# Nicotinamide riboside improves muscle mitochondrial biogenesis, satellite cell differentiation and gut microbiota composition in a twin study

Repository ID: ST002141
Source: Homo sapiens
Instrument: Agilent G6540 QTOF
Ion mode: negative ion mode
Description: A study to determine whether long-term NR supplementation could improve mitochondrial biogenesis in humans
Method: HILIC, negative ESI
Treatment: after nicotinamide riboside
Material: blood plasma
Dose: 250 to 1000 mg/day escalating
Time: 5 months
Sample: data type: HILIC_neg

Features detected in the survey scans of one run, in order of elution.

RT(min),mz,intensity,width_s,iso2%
0.84,422.996,1.0e3,6,-
0.84,460.997,9.9e2,10,-
0.84,681.005,9.6e2,12,-
0.85,262.995,1.0e3,9,-
0.85,614.992,1.0e3,5,-
0.85,885.000,8.2e2,22,-
0.86,356.992,1.2e3,6,-
0.86,362.992,1.2e3,10,-
0.86,486.995,9.4e2,10,-
0.87,320.993,9.6e2,3,-
0.87,304.992,8.7e2,7,-
0.88,470.991,1.2e3,12,-
0.88,338.999,9.0e2,5,-
0.88,651.000,8.1e2,8,-
0.90,593.001,1.0e3,6,-
0.90,552.996,1.0e3,28,-
0.90,556.999,9.1e2,9,-
0.90,520.992,8.9e2,4,-
0.90,366.998,8.6e2,8,-
0.90,706.996,8.3e2,9,-
0.91,288.994,1.2e3,9,-
0.91,524.991,9.7e2,6,-
0.91,405.000,9.3e2,6,-
0.91,843.002,9.2e2,28,-
0.91,723.002,8.6e2,9,-
0.91,388.999,8.4e2,6,-
0.92,412.990,1.1e3,5,-
0.92,394.989,1.1e3,4,-
0.92,831.004,8.9e2,24,-
0.93,773.582,9.1e2,5,-
0.93,721.010,8.8e2,8,-
0.93,837.012,8.3e2,13,-
0.94,382.995,1.3e3,9,-
0.94,446.993,1.2e3,10,-
0.94,857.642,1.1e3,2,-
0.94,656.996,1.1e3,6,-
0.94,637.004,1.0e3,5,-
0.95,689.009,9.0e2,6,-
0.95,807.009,8.5e2,17,-
0.96,653.000,1.1e3,29,-
0.96,378.992,9.8e2,14,-
0.97,334.992,1.3e3,17,-
0.97,522.992,1.1e3,4,-
0.97,278.989,8.9e2,27,-
0.98,790.566,1.3e3,2,-
0.98,750.539,1.0e3,3,-
0.98,624.996,9.6e2,4,-
0.98,720.995,9.1e2,6,-
0.98,819.554,9.1e2,3,-
0.98,921.016,8.4e2,12,-
1.00,771.017,9.4e2,7,-
1.00,969.006,8.9e2,7,-
1.01,692.998,1.0e3,5,-
1.01,783.003,9.6e2,34,-
1.01,747.004,9.1e2,41,-
1.02,396.996,1.2e3,13,-
1.02,342.993,1.1e3,18,-
1.02,881.006,1.0e3,19,-
1.02,360.993,1.0e3,16,-
1.02,755.002,9.9e2,17,-
1.02,770.999,9.5e2,24,-
1.03,420.998,1.3e3,21,-
1.03,316.992,1.3e3,13,-
1.03,528.998,1.3e3,9,-
1.03,537.001,1.3e3,37,-
1.03,568.998,1.3e3,40,-
1.03,224.998,1.2e3,10,-
1.03,449.001,1.2e3,10,-
1.03,286.989,1.2e3,26,-
1.03,322.997,1.2e3,5,-
1.03,382.997,1.2e3,9,-
1.03,644.999,1.2e3,15,-
1.03,585.000,1.2e3,43,-
1.03,470.998,1.2e3,16,-
1.03,684.999,1.2e3,13,-
1.03,380.997,1.1e3,20,-
1.03,242.989,1.1e3,10,-
1.03,679.003,1.1e3,79,-
1.03,663.003,1.1e3,23,-
1.03,673.004,1.1e3,9,-
1.03,715.001,1.0e3,8,-
1.03,809.008,9.9e2,4,-
1.03,797.005,9.9e2,11,-
1.03,155.874,9.0e2,3,-
1.03,707.008,8.6e2,10,-
1.03,847.007,8.3e2,18,-
1.03,829.009,8.2e2,14,-
1.04,300.992,1.3e3,10,-
1.04,588.999,1.3e3,67,-
1.04,506.998,1.2e3,26,-
1.04,328.991,1.2e3,7,-
1.04,414.997,1.2e3,6,-
1.04,230.989,1.2e3,7,-
1.04,717.515,1.2e3,3,-
1.04,288.995,1.2e3,10,-
1.04,362.995,1.2e3,6,-
1.04,638.999,1.2e3,32,-
1.04,576.999,1.2e3,37,-
1.04,729.001,1.2e3,23,-
1.04,646.999,1.2e3,18,-
1.04,542.998,1.1e3,45,-
1.04,560.997,1.1e3,57,-
1.04,280.985,1.1e3,8,-
1.04,664.999,1.1e3,51,-
1.04,677.005,1.1e3,23,-
1.04,709.002,1.1e3,34,-
1.04,292.990,1.1e3,26,-
1.04,641.000,1.1e3,51,-
1.04,608.999,1.1e3,8,-
1.04,252.991,1.1e3,12,-
1.04,655.000,1.1e3,46,-
1.04,330.997,1.1e3,18,-
1.04,753.003,1.1e3,10,-
1.04,705.000,1.1e3,40,-
1.04,769.012,1.1e3,6,-
1.04,524.998,1.1e3,6,-
1.04,607.000,1.0e3,8,-
1.04,757.004,1.0e3,42,-
1.04,799.006,1.0e3,21,-
1.04,802.558,1.0e3,6,-
1.04,727.008,1.0e3,21,-
1.04,781.003,1.0e3,42,-
1.04,773.002,9.7e2,15,-
1.04,823.004,9.7e2,37,-
1.04,825.006,9.5e2,35,-
1.04,725.006,9.4e2,10,-
1.04,821.004,9.3e2,36,-
1.04,802.996,9.1e2,6,-
1.04,236.997,9.0e2,6,-
1.04,845.003,9.0e2,27,-
1.04,827.003,8.7e2,10,-
1.04,905.008,8.6e2,39,-
1.04,895.002,8.5e2,24,-
1.04,733.008,8.5e2,8,-
1.04,776.996,8.2e2,7,-
1.04,921.007,8.2e2,13,-
1.05,460.998,1.3e3,5,-
1.05,339.001,1.3e3,5,-
1.05,432.995,1.3e3,18,-
1.05,521.001,1.2e3,22,-
1.05,254.990,1.2e3,4,-
1.05,611.001,1.2e3,24,-
1.05,248.998,1.2e3,9,-
1.05,587.002,1.2e3,40,-
1.05,621.000,1.2e3,39,-
1.05,570.995,1.2e3,9,-
1.05,364.992,1.1e3,7,-
1.05,671.001,1.1e3,20,-
1.05,330.990,1.1e3,6,-
1.05,298.993,1.1e3,11,-
1.05,626.999,1.1e3,17,-
1.05,389.000,1.1e3,9,-
1.05,476.995,1.1e3,18,-
1.05,711.005,9.9e2,35,-
1.05,310.995,9.5e2,27,-
1.05,817.004,9.5e2,32,-
1.05,266.991,9.3e2,7,-
1.05,899.013,8.6e2,18,-
1.05,865.007,8.4e2,12,-
1.06,420.992,1.3e3,10,-
1.06,238.996,1.2e3,4,-
1.06,631.004,1.2e3,8,-
1.06,681.002,1.1e3,59,-
1.06,685.006,1.1e3,13,-
1.06,759.009,9.4e2,12,-
1.06,927.009,8.1e2,46,-
1.07,616.997,1.2e3,19,-
1.07,1033.990,1.0e3,10,-
1.07,651.004,9.9e2,37,-
1.07,748.994,9.4e2,6,-
1.08,583.000,1.2e3,31,-
1.08,246.998,9.7e2,6,-
1.08,424.996,8.9e2,6,-
1.08,723.008,8.5e2,9,-
1.08,811.008,8.3e2,10,-
1.09,566.992,1.0e3,7,-
1.09,863.004,9.1e2,28,-
1.10,512.991,1.1e3,2,-
1.10,396.990,1.0e3,7,-
1.11,724.995,8.3e2,7,-
1.12,398.993,8.9e2,7,-
1.13,534.999,1.2e3,9,-
1.13,550.990,1.0e3,8,-
1.13,262.995,9.9e2,9,-
1.13,364.987,9.1e2,3,-
1.13,370.990,8.8e2,4,-
1.14,686.996,8.4e2,4,-
1.15,410.992,9.1e2,3,-
1.16,524.335,1.3e3,2,-
1.16,380.991,9.5e2,7,-
1.16,444.999,8.4e2,9,-
1.17,634.333,1.2e3,3,-
1.17,496.992,9.3e2,4,-
1.17,609.001,9.1e2,6,-
1.18,510.254,1.2e3,2,-
1.18,663.003,1.1e3,53,-
1.18,424.990,1.1e3,8,-
1.18,674.996,1.1e3,6,-
1.18,697.005,1.0e3,6,-
1.18,687.002,8.8e2,8,-
